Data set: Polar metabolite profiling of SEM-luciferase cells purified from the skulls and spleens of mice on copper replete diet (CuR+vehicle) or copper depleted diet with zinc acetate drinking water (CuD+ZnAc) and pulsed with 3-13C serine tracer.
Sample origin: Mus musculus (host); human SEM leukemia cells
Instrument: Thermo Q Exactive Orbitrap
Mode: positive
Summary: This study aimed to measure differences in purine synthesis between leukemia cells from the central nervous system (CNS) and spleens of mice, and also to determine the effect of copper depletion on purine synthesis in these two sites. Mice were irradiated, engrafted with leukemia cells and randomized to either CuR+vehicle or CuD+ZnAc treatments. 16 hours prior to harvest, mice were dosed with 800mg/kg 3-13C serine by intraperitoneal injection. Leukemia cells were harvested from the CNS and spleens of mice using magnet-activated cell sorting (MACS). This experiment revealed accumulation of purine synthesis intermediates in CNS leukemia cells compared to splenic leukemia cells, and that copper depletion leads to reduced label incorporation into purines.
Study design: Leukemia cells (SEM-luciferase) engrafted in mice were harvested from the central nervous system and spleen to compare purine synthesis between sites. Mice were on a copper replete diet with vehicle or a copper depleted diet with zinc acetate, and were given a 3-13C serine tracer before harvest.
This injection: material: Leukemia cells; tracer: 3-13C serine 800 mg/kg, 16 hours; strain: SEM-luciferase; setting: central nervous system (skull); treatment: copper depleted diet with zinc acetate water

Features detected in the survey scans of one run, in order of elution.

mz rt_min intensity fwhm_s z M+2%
215.064 7.62 3.9e5 15 - -
170.117 7.62 3.3e5 117 - -
197.044 7.62 2.8e5 24 - -
441.106 7.62 2.6e5 8 - -
298.028 7.62 2.5e5 13 - -
85.076 7.62 2.4e5 13 - -
78.784 7.62 2.4e5 22 - -
158.080 7.62 2.4e5 45 - -
414.101 7.62 1.7e5 7 - -
78.067 7.64 7.0e5 11 - -
314.096 7.64 6.5e5 13 - -
296.086 7.64 5.1e5 17 - -
276.186 7.64 4.9e5 17 - -
84.044 7.64 4.6e5 13 - -
230.042 7.64 4.0e5 24 - -
111.007 7.64 3.9e5 24 - -
141.018 7.64 3.8e5 21 - -
211.167 7.64 3.6e5 33 - -
310.299 7.64 3.4e5 6 - -
199.059 7.64 3.2e5 10 - -
370.115 7.64 2.3e5 23 - -
217.067 7.64 2.1e5 10 - -
155.044 7.64 2.1e5 110 - -
665.431 7.64 1.9e5 37 - -
204.085 7.64 1.9e5 8 - -
442.102 7.66 4.9e5 13 - -
409.055 7.66 4.4e5 21 - -
124.072 7.66 2.9e5 9 - -
114.115 7.66 2.9e5 32 - -
173.200 7.66 2.4e5 42 - -
136.111 7.66 2.2e5 38 - -
283.069 7.66 1.7e5 17 - -
186.075 7.66 1.7e5 15 - -
91.713 7.66 1.6e5 19 - -
157.073 7.68 5.8e5 10 - -
371.023 7.68 5.7e5 24 - -
361.071 7.68 3.7e5 13 - -
115.050 7.68 3.0e5 20 - -
383.380 7.68 2.8e5 6 - -
259.017 7.68 2.5e5 11 - -
321.115 7.68 2.3e5 11 - -
117.075 7.68 2.3e5 13 - -
415.006 7.68 2.2e5 10 - -
382.115 7.68 2.1e5 8 - -
429.363 7.68 1.8e5 20 - -
164.090 7.70 6.9e5 10 - -
284.097 7.70 5.3e5 10 - -
251.118 7.70 3.5e5 18 - -
111.074 7.70 2.9e5 17 - -
294.100 7.70 2.8e5 7 - -
154.049 7.70 2.6e5 51 - -
227.134 7.70 2.6e5 23 - -
506.224 7.70 2.0e5 22 - -
86.096 7.70 1.8e5 14 - -
202.179 7.72 2.7e5 31 - -
98.984 7.72 2.5e5 14 - -
165.094 7.72 2.3e5 16 - -
247.967 7.72 2.0e5 10 - -
146.117 7.72 2.0e5 15 - -
445.357 7.74 5.5e5 23 - -
281.088 7.74 5.3e5 14 - -
367.075 7.74 4.4e5 21 - -
405.187 7.74 3.1e5 15 - -
188.175 7.74 2.8e5 26 - -
432.118 7.74 2.6e5 9 - -
297.123 7.74 2.2e5 26 - -
168.065 7.74 2.2e5 136 - -
256.979 7.74 1.9e5 13 - -
180.101 7.74 1.8e5 17 - -
357.047 7.74 1.8e5 23 - -
132.117 7.74 1.7e5 16 - -
112.050 7.74 1.7e5 23 - -
200.127 7.74 1.4e5 20 - -
117.113 7.76 4.5e5 16 - -
258.125 7.76 3.4e5 14 - -
415.062 7.76 2.4e5 16 - -
138.091 7.76 2.3e5 24 - -
252.138 7.76 2.2e5 11 - -
400.284 7.76 2.1e5 26 - -
214.226 7.76 1.8e5 45 - -
178.058 7.78 2.4e5 18 - -
258.213 7.78 2.2e5 8 - -
156.149 7.78 2.0e5 42 - -
160.180 7.78 2.0e5 21 - -
621.406 7.78 1.7e5 18 - -
296.054 7.78 1.6e5 6 - -
255.200 7.78 1.4e5 37 - -
412.367 7.80 6.4e5 23 1 -
145.169 7.80 3.9e5 23 - -
117.138 7.80 3.4e5 36 - -
290.259 7.80 2.7e5 22 - -
187.069 7.80 2.5e5 14 - -
435.194 7.80 2.5e5 18 - -
157.133 7.80 2.2e5 28 - -
442.338 7.80 2.0e5 18 - -
343.279 7.80 1.8e5 23 - -
175.147 7.80 1.7e5 18 - -
230.171 7.80 1.7e5 15 - -
196.096 7.80 1.7e5 15 - -
144.157 7.80 1.7e5 26 - -
533.353 7.80 1.6e5 17 - -
156.101 7.80 1.5e5 29 - -
203.061 7.80 1.4e5 9 - -
353.308 7.80 1.4e5 21 - -
200.183 7.80 1.3e5 14 - -
187.180 7.80 1.3e5 18 - -
136.075 7.80 1.1e5 8 - -
374.026 7.80 1.1e5 9 - -
230.091 7.81 6.6e5 30 - -
158.164 7.81 6.4e5 29 - -
666.098 7.81 5.8e5 15 1 -
211.017 7.81 5.8e5 11 - -
302.232 7.81 3.4e5 20 - -
205.189 7.81 2.5e5 106 - -
270.095 7.81 2.4e5 39 - -
426.346 7.81 2.1e5 18 - -
345.040 7.81 1.9e5 23 - -
155.106 7.81 1.3e5 20 - -
366.281 7.81 1.3e5 9 - -
459.390 7.81 1.1e5 7 - -
582.955 7.83 4.6e5 23 - -
377.031 7.83 4.4e5 21 - -
111.055 7.83 4.1e5 46 - -
131.081 7.83 2.7e5 16 - -
113.070 7.83 2.6e5 6 - -
443.279 7.83 2.2e5 22 - -
844.407 7.83 1.9e5 15 - -
144.138 7.83 1.8e5 29 - -
189.195 7.83 1.6e5 13 - -
208.168 7.83 1.6e5 33 - -
294.106 7.83 1.4e5 14 - -
174.997 7.83 1.4e5 14 - -
131.085 7.83 1.3e5 13 - -
242.170 7.83 1.3e5 18 - -
247.082 7.83 1.2e5 13 - -
226.119 7.85 3.8e5 21 - -
182.032 7.85 3.6e5 20 - -
458.281 7.85 2.4e5 24 - -
194.077 7.85 1.8e5 12 - -
159.148 7.85 1.6e5 21 - -
91.052 7.85 1.5e5 6 - -
285.196 7.85 1.1e5 6 - -
246.085 7.87 2.7e5 9 - -
283.165 7.87 1.7e5 17 - -
236.993 7.87 1.4e5 10 - -
123.040 7.89 5.8e5 20 - -
428.359 7.89 5.4e5 21 - -
75.055 7.89 3.5e5 36 - -
176.139 7.89 3.3e5 16 - -
461.332 7.89 2.3e5 22 - -
414.101 7.89 2.0e5 17 - -
472.310 7.89 1.9e5 20 - -
577.380 7.89 1.8e5 22 - -
247.160 7.89 1.5e5 29 - -
420.062 7.89 1.4e5 18 - -
424.341 7.89 1.4e5 17 - -
282.123 7.89 1.2e5 10 - -
184.132 7.89 1.2e5 8 - -
286.239 7.91 4.4e5 20 - -
323.081 7.91 3.6e5 22 - -
114.110 7.91 2.1e5 18 - -
429.264 7.91 1.6e5 14 - -
368.297 7.91 1.5e5 21 - -
112.075 7.91 1.4e5 28 - -
124.039 7.91 1.1e5 7 - -
410.352 7.93 5.4e5 23 1 -
116.106 7.93 3.7e5 42 - -
518.223 7.93 2.4e5 28 - -
135.101 7.93 2.1e5 38 - -
256.221 7.93 1.5e5 9 - -
80.947 7.93 1.4e5 9 - -
370.149 7.93 1.3e5 16 - -
188.127 7.93 1.2e5 13 - -
449.312 7.93 1.1e5 7 - -
463.063 7.95 2.4e5 16 - -
708.481 7.95 1.9e5 21 - -
273.245 7.95 1.8e5 17 - -
94.045 7.95 1.6e5 24 - -
200.043 7.95 1.6e5 16 - -
650.434 7.95 1.4e5 23 - -
514.088 7.95 1.3e5 12 - -
180.065 7.95 1.3e5 14 - -
123.080 7.95 1.2e5 15 - -
361.059 7.95 1.2e5 12 - -
166.064 7.95 1.1e5 9 - -
262.084 7.95 9.4e4 8 - -
419.059 7.97 7.4e5 22 - -
164.066 7.97 7.1e5 16 - -
186.196 7.97 3.8e5 29 - -
431.359 7.97 3.0e5 26 - -
454.093 7.97 2.6e5 23 - -
118.122 7.97 2.3e5 26 - -
438.195 7.97 2.0e5 21 - -
210.195 7.97 1.8e5 34 - -
256.169 7.97 1.6e5 12 - -
583.958 7.97 1.4e5 7 - -
148.096 7.97 1.4e5 15 - -
126.127 7.97 1.0e5 8 - -
626.945 7.99 2.9e5 23 - -
179.063 7.99 1.9e5 49 - -
